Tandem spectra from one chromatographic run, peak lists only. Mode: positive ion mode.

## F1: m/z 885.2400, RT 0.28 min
  381.0797 [100]
  543.1325 [37]
  382.0833 [12]
  544.1340 [7]

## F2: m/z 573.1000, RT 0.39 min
  261.0283 [100]
  279.0393 [53]
  201.0070 [34]
  170.9964 [32]
  219.0179 [27]
  321.0496 [26]
  243.0175 [22]
  291.0024 [22]
  98.9758 [16]
  237.0280 [11]
  189.0070 [11]
  573.0962 [10]
  158.9971 [9]
  411.0439 [9]
  273.0276 [7]
  262.0327 [7]
  177.0073 [7]
  143.0018 [7]
  248.9898 [6]
  291.0372 [6]
  165.1252 [5]
  182.9960 [5]

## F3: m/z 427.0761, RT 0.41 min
  261.0282 [100]
  279.0386 [57]
  321.0490 [32]
  170.9967 [30]
  201.0070 [27]
  243.0177 [22]
  219.0177 [22]
  158.9968 [16]
  189.0072 [15]
  177.0066 [12]
  427.0769 [10]
  265.0239 [10]
  98.9753 [9]
  262.0310 [8]
  182.9968 [8]
  237.0287 [8]
  273.0285 [7]
  291.0389 [7]
  280.0414 [5]
  143.0018 [5]

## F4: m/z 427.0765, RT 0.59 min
  261.0281 [100]
  279.0383 [50]
  201.0072 [40]
  321.0488 [32]
  219.0181 [28]
  203.1279 [16]
  243.0181 [15]
  170.9967 [14]
  427.0760 [11]
  158.9966 [10]
  316.0036 [9]
  98.9754 [9]
  164.7970 [8]
  144.9812 [8]
  237.0269 [8]
  145.0793 [8]
  65.9538 [8]
  125.0257 [7]
  244.1587 [7]
  106.9097 [7]
  117.1071 [7]
  71.9297 [6]

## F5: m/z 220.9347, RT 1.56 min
  90.9767 [100]
  58.0656 [19]
  119.0490 [16]
  178.1226 [13]
  174.9852 [12]
  193.1591 [12]
  163.0396 [5]
  102.0914 [5]
  91.0543 [5]
  161.0958 [5]
  175.1484 [4]
  137.0968 [4]

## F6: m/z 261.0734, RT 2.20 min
  261.0731 [100]
  90.9766 [28]
  237.9081 [5]
  197.0121 [5]
  172.9535 [4]
  257.0327 [3]
  231.8056 [3]
  135.0171 [3]
  57.0340 [2]

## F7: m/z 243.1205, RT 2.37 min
  243.1203 [100]
  197.0120 [67]
  215.0227 [13]
  179.0022 [13]
  105.0336 [6]
  220.9077 [4]
  139.0406 [3]
  131.1380 [3]
  229.2065 [3]

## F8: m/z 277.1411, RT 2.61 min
  277.1411 [100]
  213.9226 [54]
  235.1695 [34]
  157.0489 [20]
  84.9598 [12]
  212.9480 [9]
  231.9339 [8]

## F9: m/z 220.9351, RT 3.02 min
  90.9768 [100]
  178.1231 [7]
  119.0492 [7]
  58.0657 [7]
  198.0009 [6]
  174.9847 [6]

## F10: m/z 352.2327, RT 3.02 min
  352.2323 [100]
  292.1992 [95]
  249.1945 [31]
  293.2024 [16]
  90.9767 [14]

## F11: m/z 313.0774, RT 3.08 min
  156.0770 [100]
  313.0777 [76]
  156.0114 [54]
  157.0810 [48]
  108.0444 [48]
  157.0151 [45]
  158.0069 [38]
  92.0495 [26]
  246.1064 [25]
  109.0478 [23]
  245.1032 [12]
  93.0527 [11]
  219.0262 [9]
  218.0231 [8]
  220.0182 [6]
  155.0692 [6]
  158.0822 [5]
  68.0498 [4]

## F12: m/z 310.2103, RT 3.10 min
  156.0770 [100]
  156.0115 [92]
  108.0445 [42]
  245.1034 [26]
  92.0495 [26]
  218.0233 [16]
  155.0690 [7]

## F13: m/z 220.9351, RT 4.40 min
  90.9768 [100]
  119.0492 [9]
  178.1230 [4]

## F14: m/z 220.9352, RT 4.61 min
  90.9768 [100]
  178.1229 [6]

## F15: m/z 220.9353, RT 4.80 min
  90.9768 [100]
  87.0443 [7]

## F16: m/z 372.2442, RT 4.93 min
  372.2440 [100]
  90.9766 [12]
  147.0651 [4]
  111.0439 [3]
  80.9482 [3]
  285.0074 [3]
  263.9247 [2]
  115.0922 [2]
  229.2063 [2]
  66.9385 [2]
  51.0630 [2]

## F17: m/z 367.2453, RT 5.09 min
  367.2458 [100]
  90.9770 [10]
  59.0496 [5]

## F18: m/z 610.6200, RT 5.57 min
  282.2784 [100]
  310.3096 [95]
  309.3263 [38]
  565.5662 [29]
  281.2948 [29]
  299.3054 [29]
  327.3372 [22]
  283.2834 [17]
  355.0675 [17]
  311.3132 [16]
  566.5688 [14]
  91.0573 [13]
  239.0942 [10]
  89.0598 [8]
  328.3414 [5]

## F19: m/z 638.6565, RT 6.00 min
  310.3090 [100]
  309.3262 [34]
  327.3367 [29]
  311.3132 [22]
  593.5997 [10]
  594.6024 [6]
  328.3407 [5]

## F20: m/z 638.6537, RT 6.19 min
  310.3096 [100]
  309.3270 [53]
  327.3372 [30]
  311.3141 [26]
  484.1294 [7]
  84.9392 [6]

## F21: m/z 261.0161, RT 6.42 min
  194.0108 [100]
  176.0014 [49]
  238.0009 [34]
  170.9948 [15]
  152.9845 [15]
  244.1203 [8]
  137.0709 [8]
  181.2333 [8]
  81.0504 [8]
  202.0976 [7]
  160.1728 [6]
  96.0003 [6]
  56.0494 [5]

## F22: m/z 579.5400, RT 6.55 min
  282.2782 [100]
  324.2889 [94]
  323.3055 [51]
  281.2946 [31]
  579.5464 [28]
  341.3167 [14]
  299.3062 [13]
  283.2825 [12]
  325.2942 [11]
  396.1840 [6]
  359.3045 [6]
  526.5563 [6]
  310.3090 [6]
  137.8859 [6]
  358.9251 [6]
  129.1484 [6]
  282.3048 [5]
  155.0333 [5]
  93.1035 [5]

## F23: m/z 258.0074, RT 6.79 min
  87.9771 [100]
  104.0084 [69]
  90.9766 [23]
  147.0143 [20]
  190.0202 [20]
  105.0037 [14]

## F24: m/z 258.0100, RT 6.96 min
  87.9771 [100]
  104.0084 [84]
  190.0200 [26]
  147.0144 [19]
  90.9767 [16]
  105.0034 [6]

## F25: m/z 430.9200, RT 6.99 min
  90.9767 [100]
  158.9644 [78]
  226.9519 [57]
  119.0858 [13]
  135.0805 [5]
  64.9779 [5]

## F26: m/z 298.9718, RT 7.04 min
  162.9980 [100]
  90.9768 [46]
  184.8895 [13]
  87.9771 [10]
  190.0195 [7]
  104.0085 [6]
  230.9856 [6]
  164.0013 [5]
  89.0598 [4]

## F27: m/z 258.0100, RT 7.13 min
  87.9772 [100]
  104.0084 [71]
  190.0198 [26]
  147.0140 [20]
  90.9768 [17]
  105.0039 [9]
  80.9482 [5]

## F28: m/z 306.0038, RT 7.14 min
  170.0303 [100]
  90.9768 [41]
  64.9778 [11]

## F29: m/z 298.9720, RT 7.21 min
  162.9980 [100]
  90.9768 [43]
  184.8890 [15]
  87.9771 [11]
  230.9852 [8]
  104.0084 [6]
  190.0201 [5]
  164.0014 [5]

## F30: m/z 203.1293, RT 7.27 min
  162.0429 [100]
  90.9768 [55]
  203.1314 [54]
  162.9983 [37]
  162.1028 [18]
  186.1026 [13]
  187.0985 [13]
  139.0270 [12]
  135.0032 [12]
  163.0983 [10]
  162.9071 [9]
  122.0716 [8]
  121.0163 [8]
  161.0698 [4]
  161.0825 [4]

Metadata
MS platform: Q Exactive
Sample: material: food; treatment: control diet; run type: medium control
Study: ONR RatStudy
MassIVE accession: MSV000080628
